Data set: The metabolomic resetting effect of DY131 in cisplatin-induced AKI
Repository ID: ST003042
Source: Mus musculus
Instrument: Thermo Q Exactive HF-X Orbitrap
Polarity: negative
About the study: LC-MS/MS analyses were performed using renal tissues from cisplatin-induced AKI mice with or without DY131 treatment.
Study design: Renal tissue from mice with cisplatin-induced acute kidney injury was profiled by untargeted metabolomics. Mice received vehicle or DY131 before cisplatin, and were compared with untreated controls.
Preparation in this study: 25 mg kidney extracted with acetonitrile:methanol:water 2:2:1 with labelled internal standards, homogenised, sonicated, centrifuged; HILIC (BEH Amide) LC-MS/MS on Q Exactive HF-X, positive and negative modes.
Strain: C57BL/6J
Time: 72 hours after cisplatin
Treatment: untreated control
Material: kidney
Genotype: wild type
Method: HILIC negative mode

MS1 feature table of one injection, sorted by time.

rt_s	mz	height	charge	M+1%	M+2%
517	85.003	4.5e4	-	-	-
517	158.909	2.0e4	-	-	-
517	164.034	1.9e4	-	-	-
518	186.964	9.3e4	-	-	-
521	173.081	3.6e4	-	-	-
522	269.943	1.8e4	-	-	-
522	160.039	1.3e4	-	-	-
523	334.880	3.4e4	-	-	-
523	429.018	3.0e4	-	-	-
524	236.902	6.2e4	-	-	-
525	196.894	1.8e5	-	-	-
525	336.887	2.4e4	-	-	-
525	182.996	2.0e4	-	-	-
525	308.855	1.3e4	-	-	-
525	202.026	1.1e4	-	-	-
526	197.894	2.2e4	-	-	-
526	79.956	1.9e4	-	-	-
527	76.969	1.2e4	-	-	-
528	288.950	2.6e5	-	-	-
528	254.913	1.4e5	-	-	-
528	228.920	1.3e5	-	-	-
528	296.869	2.0e4	-	-	-
529	210.972	5.5e4	-	-	-
529	366.926	4.0e4	-	-	-
529	209.975	2.0e4	-	-	-
529	352.849	1.6e4	-	-	-
530	75.007	1.2e5	-	-	-
530	207.050	1.5e4	-	-	-
531	160.910	1.8e4	-	-	-
531	293.063	1.4e4	-	-	-
531	330.000	1.3e4	-	-	-
532	270.939	5.1e4	-	-	-
532	289.949	3.2e4	-	-	-
532	239.016	2.9e4	-	-	-
533	330.996	5.5e4	-	-	-
533	312.855	2.9e4	-	-	-
533	195.050	2.4e4	-	-	-
533	199.133	2.1e4	-	-	-
533	225.149	1.4e4	-	-	-
533	365.930	1.1e4	-	-	-
534	314.880	4.9e4	-	-	-
534	298.156	1.0e4	-	-	-
536	90.991	2.1e4	-	-	-
537	282.975	1.7e4	-	-	-
537	347.039	1.6e4	-	-	-
537	306.171	1.3e4	-	-	-
538	242.079	1.6e4	-	-	-
539	356.861	1.5e4	-	-	-
543	203.022	1.8e4	-	-	-
543	330.000	1.7e4	-	-	-
544	153.029	2.0e4	-	-	-
544	108.044	1.6e4	-	-	-
544	348.902	1.5e4	-	-	-
544	202.026	1.1e4	-	-	-
546	98.955	5.8e4	-	-	-
547	287.953	6.7e4	-	-	-
547	184.985	2.9e4	-	-	-
547	160.039	1.3e4	-	-	-
547	390.868	1.2e4	-	-	-
548	90.026	8.3e4	-	-	-
548	172.097	1.7e4	-	-	-
550	176.034	3.9e4	-	-	-
550	91.029	2.3e4	-	-	-
550	149.008	1.7e4	-	-	-
550	365.930	1.2e4	-	-	-
551	310.855	3.1e4	-	-	-
551	309.856	2.7e4	-	-	-
551	311.856	1.8e4	-	-	-
551	199.133	1.6e4	-	-	-
551	168.980	1.5e4	-	-	-
551	352.849	1.4e4	-	-	-
552	274.872	5.0e4	-	-	-
552	118.040	2.9e4	-	-	-
553	186.112	1.7e4	-	-	-
554	195.050	3.0e4	-	-	-
554	253.923	2.8e4	-	-	-
554	258.949	2.2e4	-	-	-
554	160.910	2.0e4	-	-	-
554	294.880	1.9e4	-	-	-
554	248.983	1.7e4	-	-	-
555	312.890	7.1e4	-	-	-
555	84.950	5.6e4	-	-	-
555	85.028	4.7e4	-	-	-
555	306.857	2.9e4	-	-	-
555	167.982	1.2e4	-	-	-
556	134.893	2.6e4	-	-	-
556	290.946	2.1e4	-	-	-
557	182.996	1.0e4	-	-	-
558	177.039	3.0e4	-	-	-
559	372.970	2.4e4	-	-	-
560	112.039	9.1e4	-	-	-
560	218.006	2.1e4	-	-	-
561	190.017	3.5e4	-	-	-
561	158.081	3.4e4	-	-	-
561	125.034	2.6e4	-	-	-
561	225.168	1.4e4	-	-	-
562	246.950	4.7e4	-	-	-
563	330.901	4.7e4	-	-	-
563	294.993	3.8e4	-	-	-
563	248.983	1.9e4	-	-	-
563	202.025	1.3e4	-	-	-
563	235.181	1.2e4	-	-	-
565	305.000	2.1e4	-	-	-
566	276.895	2.1e4	-	-	-
566	236.105	1.6e4	-	-	-
567	308.855	1.8e4	-	-	-
568	249.153	1.3e4	-	-	-
568	346.056	1.2e4	-	-	-
569	270.925	2.9e4	-	-	-
570	160.039	1.5e4	-	-	-
570	182.996	1.3e4	-	-	-
570	390.868	1.0e4	-	-	-
572	126.902	2.5e4	-	-	-
572	205.035	2.4e4	-	-	-
575	168.102	2.8e4	-	-	-
575	123.055	2.5e4	-	-	-
575	104.034	1.5e4	-	-	-
576	115.039	1.4e5	-	-	-
577	198.982	5.5e4	-	-	-
577	168.980	1.7e4	-	-	-
577	199.133	1.3e4	-	-	-
577	93.033	1.3e4	-	-	-
578	99.007	4.8e4	-	-	-
578	173.081	3.1e4	-	-	-
578	186.113	1.7e4	-	-	-
579	263.952	1.2e4	-	-	-
580	314.857	1.4e4	-	-	-
580	137.023	4.2e4	-	-	-
580	140.034	2.4e4	-	-	-
580	163.024	2.1e4	-	-	-
580	308.187	1.5e4	-	-	-
581	160.910	2.3e4	-	-	-
581	76.969	1.5e4	-	-	-
582	159.065	3.0e4	-	-	-
582	138.979	2.0e4	-	-	-
582	186.040	1.5e4	-	-	-
583	348.912	2.1e4	-	-	-
584	209.045	2.2e4	-	-	-
585	124.039	1.3e5	-	-	-
585	82.953	1.2e5	-	-	-
585	297.152	9.7e4	-	-	-
585	100.003	3.8e4	-	-	-
585	247.989	3.0e4	-	-	-
585	244.960	1.9e4	-	-	-
585	278.175	1.1e4	-	-	-
586	103.039	2.5e5	-	-	-
586	138.969	2.2e4	-	-	-
586	218.006	2.0e4	-	-	-
586	202.025	1.8e4	-	-	-
586	310.174	1.3e4	-	-	-
588	167.982	1.7e4	-	-	-
589	172.097	2.1e4	-	-	-
589	249.153	1.8e4	-	-	-
590	212.092	1.5e4	-	-	-
591	195.905	1.3e5	-	-	-
591	169.086	1.8e4	-	-	-
592	236.952	4.9e4	-	-	-
592	185.081	3.2e4	-	-	-
592	274.989	2.8e4	-	-	-
592	239.077	1.5e4	-	-	-
593	117.927	4.0e4	-	-	-
593	220.970	3.3e4	-	-	-
594	262.953	1.2e5	-	-	-
594	272.883	9.3e4	-	-	-
594	340.931	5.1e4	-	-	-
594	145.049	3.7e4	-	-	-
595	192.910	4.8e4	-	-	-
595	80.916	3.4e4	-	-	-
595	177.039	2.8e4	-	-	-
596	252.924	2.2e5	-	-	-
596	234.913	1.6e5	-	-	-
596	143.070	6.0e4	-	-	-
596	128.900	2.4e4	-	-	-
596	273.883	2.3e4	-	-	-
596	186.112	1.4e4	-	-	-
597	312.171	4.7e4	-	-	-
597	140.034	2.5e4	-	-	-
597	108.044	1.8e4	-	-	-
597	183.102	1.5e4	-	-	-
597	127.896	1.3e4	-	-	-
598	237.091	4.1e4	-	-	-
598	308.187	1.1e4	-	-	-
599	137.939	1.3e5	-	-	-
599	227.004	4.6e4	-	-	-
599	207.011	2.4e4	-	-	-
599	298.156	2.4e4	-	-	-
599	154.061	2.0e4	-	-	-
599	360.935	1.6e4	-	-	-
599	233.924	1.4e4	-	-	-
600	166.983	1.6e5	-	-	-
600	146.045	4.7e4	-	-	-
600	138.979	2.4e4	-	-	-
601	113.023	6.5e4	-	-	-
601	350.860	9.6e3	-	-	-
602	114.935	1.8e5	-	-	-
602	209.934	3.5e4	-	-	-
602	310.902	3.2e4	-	-	-
602	339.200	2.2e4	-	-	-
602	236.105	1.6e4	-	-	-
603	232.924	9.2e4	-	-	-
603	300.967	3.8e4	-	-	-
603	326.187	2.5e4	-	-	-
603	239.016	2.0e4	-	-	-
603	167.118	2.0e4	-	-	-
604	173.956	6.4e4	-	-	-
604	235.181	1.6e4	-	-	-
605	256.960	4.8e4	-	-	-
605	250.981	4.0e4	-	-	-
605	209.045	1.8e4	-	-	-
605	170.081	1.3e4	-	-	-
605	211.930	1.3e4	-	-	-
606	197.993	1.6e4	-	-	-
606	153.029	1.5e4	-	-	-
607	336.898	5.8e4	-	-	-
607	86.024	1.8e4	-	-	-
608	196.994	1.6e5	-	-	-
608	210.931	1.3e5	-	-	-
608	310.174	1.7e4	-	-	-
608	276.932	1.6e4	-	-	-
608	104.034	1.6e4	-	-	-
608	304.927	1.2e4	-	-	-
609	292.892	2.8e4	-	-	-
609	172.097	1.5e4	-	-	-
610	286.912	3.1e4	-	-	-
610	335.902	1.8e4	-	-	-
610	308.186	1.3e4	-	-	-
610	334.938	1.3e4	-	-	-
610	267.090	1.2e4	-	-	-
610	278.176	9.4e3	-	-	-
610	314.929	9.3e3	-	-	-
611	221.030	3.7e4	-	-	-
611	186.076	1.3e4	-	-	-
613	313.931	2.0e4	-	-	-
613	108.044	1.5e4	-	-	-
614	278.000	1.9e4	-	-	-
614	337.898	1.4e4	-	-	-
614	169.061	1.1e4	-	-	-
614	237.950	1.0e4	-	-	-
614	242.103	8.1e3	-	-	-
615	235.953	1.1e5	-	-	-
615	418.901	1.3e4	-	-	-
615	181.008	1.1e4	-	-	-
615	299.971	1.1e4	-	-	-
615	200.022	1.1e4	-	-	-
615	338.896	8.3e3	-	-	-
617	137.035	2.6e4	-	-	-
617	347.039	8.5e3	-	-	-
617	246.981	7.6e3	-	-	-
618	95.951	6.8e4	-	-	-
618	280.236	1.4e4	-	-	-
619	288.909	1.1e4	-	-	-
620	118.677	6.3e3	-	-	-
621	173.081	1.8e4	-	-	-
621	254.960	1.5e4	-	-	-
623	221.030	2.8e4	-	-	-
624	269.212	9.2e3	-	-	-
625	425.123	5.2e3	-	-	-
627	208.013	7.1e3	-	-	-
628	181.071	1.1e4	-	-	-
629	167.118	1.3e4	-	-	-
629	134.893	1.1e4	-	-	-
630	253.092	8.1e3	-	-	-
631	181.009	1.2e4	-	-	-
631	254.960	1.2e4	-	-	-
632	93.033	1.5e4	-	-	-
632	186.113	1.0e4	-	-	-
632	198.990	8.6e3	-	-	-
633	203.988	9.2e3	-	-	-
634	212.995	6.3e3	-	-	-
635	200.022	8.4e3	-	-	-
636	163.017	1.7e4	-	-	-
636	207.011	1.3e4	-	-	-
636	310.174	1.1e4	-	-	-
638	182.988	1.2e4	-	-	-
638	242.103	9.7e3	-	-	-
638	389.290	8.7e3	-	-	-
640	182.045	7.5e3	-	-	-
640	184.061	6.8e3	-	-	-
641	140.034	2.1e4	-	-	-
642	107.049	8.5e3	-	-	-
644	190.050	5.3e3	-	-	-
645	180.066	1.2e4	-	-	-
645	169.833	7.6e3	-	-	-
648	267.090	1.5e4	-	-	-
648	241.217	1.4e4	-	-	-
648	308.187	8.6e3	-	-	-
649	135.044	4.5e4	-	-	-
650	134.893	1.6e4	-	-	-
650	218.985	9.9e3	-	-	-
650	207.050	9.0e3	-	-	-
651	99.019	5.3e4	-	-	-
651	211.133	7.4e3	-	-	-
651	205.159	6.4e3	-	-	-
652	282.252	1.4e4	-	-	-
653	182.081	6.5e3	-	-	-
654	161.913	6.6e3	-	-	-
655	339.927	1.5e4	-	-	-
655	269.915	1.2e4	-	-	-
655	330.919	1.2e4	-	-	-
657	101.980	4.2e4	-	-	-
657	153.029	1.4e4	-	-	-
658	248.973	6.6e4	-	-	-
658	139.050	2.1e4	-	-	-
659	232.979	7.2e4	-	-	-
659	184.937	3.2e4	-	-	-
659	208.983	3.2e4	-	-	-
659	207.011	1.4e4	-	-	-
660	158.911	2.7e4	-	-	-
660	253.217	1.8e4	-	-	-
661	200.911	1.8e4	-	-	-
662	162.939	4.7e4	-	-	-
662	231.943	1.8e4	-	-	-
665	162.055	2.3e4	-	-	-
665	170.081	2.1e4	-	-	-
666	141.937	3.8e4	-	-	-
666	168.102	2.7e4	-	-	-
666	212.092	2.3e4	-	-	-
666	159.065	3.2e4	-	-	-
666	237.091	2.7e4	-	-	-
666	240.000	2.1e4	-	-	-
667	192.066	1.9e4	-	-	-
668	124.006	2.5e5	-	-	-
669	166.983	1.4e5	-	-	-
669	99.005	1.0e5	-	-	-
669	198.113	1.9e4	-	-	-
669	126.903	1.7e4	-	-	-
670	150.055	2.7e4	-	-	-
670	160.039	1.8e4	-	-	-
671	233.154	3.0e4	-	-	-
671	223.027	1.8e4	-	-	-
672	159.008	3.8e4	-	-	-
672	207.011	2.9e4	-	-	-
672	282.252	1.7e4	-	-	-
674	156.997	1.3e5	-	-	-
674	227.004	2.5e4	-	-	-
674	149.060	2.2e4	-	-	-
675	129.055	9.0e4	-	-	-
675	168.066	3.3e4	-	-	-
675	181.071	2.6e4	-	-	-
675	235.181	2.6e4	-	-	-
676	138.940	5.9e4	-	-	-
677	270.935	2.1e4	-	-	-
678	201.024	2.3e4	-	-	-
678	153.029	2.2e4	-	-	-
679	182.988	2.5e4	-	-	-
679	211.108	2.2e4	-	-	-
680	159.065	4.0e4	-	-	-
680	84.008	2.7e4	-	-	-
681	219.175	3.1e4	-	-	-
681	308.186	2.7e4	-	-	-
681	192.066	1.6e4	-	-	-
682	254.960	5.1e4	-	-	-
682	310.174	3.5e4	-	-	-
682	100.003	2.9e4	-	-	-
683	239.077	3.3e4	-	-	-
683	185.154	3.0e4	-	-	-
683	237.091	2.1e4	-	-	-
684	203.988	2.5e4	-	-	-
684	133.049	2.1e4	-	-	-
685	160.061	2.0e4	-	-	-
686	164.034	2.8e4	-	-	-
687	314.928	4.0e4	-	-	-
689	191.055	2.7e4	-	-	-
689	184.937	2.3e4	-	-	-
689	74.024	2.1e4	-	-	-
689	213.185	1.6e4	-	-	-
692	77.968	3.3e4	-	-	-
694	257.960	3.6e4	-	-	-
694	128.900	2.8e4	-	-	-
695	280.997	3.4e4	-	-	-
695	100.039	2.6e4	-	-	-
696	211.108	2.5e4	-	-	-
700	185.081	2.3e4	-	-	-
701	150.055	2.8e4	-	-	-
701	181.034	2.1e4	-	-	-
701	180.041	3.4e4	-	-	-
701	328.184	3.3e4	-	-	-
701	164.020	2.4e4	-	-	-
703	142.050	5.3e4	-	-	-
703	162.055	2.9e4	-	-	-
703	149.002	2.0e4	-	-	-
704	133.001	2.5e4	-	-	-
706	169.061	2.5e4	-	-	-
706	194.081	1.9e4	-	-	-
707	184.937	1.9e4	-	-	-
711	308.187	2.9e4	-	-	-
714	100.003	3.0e4	-	-	-
715	138.940	4.9e4	-	-	-
715	173.081	2.8e4	-	-	-
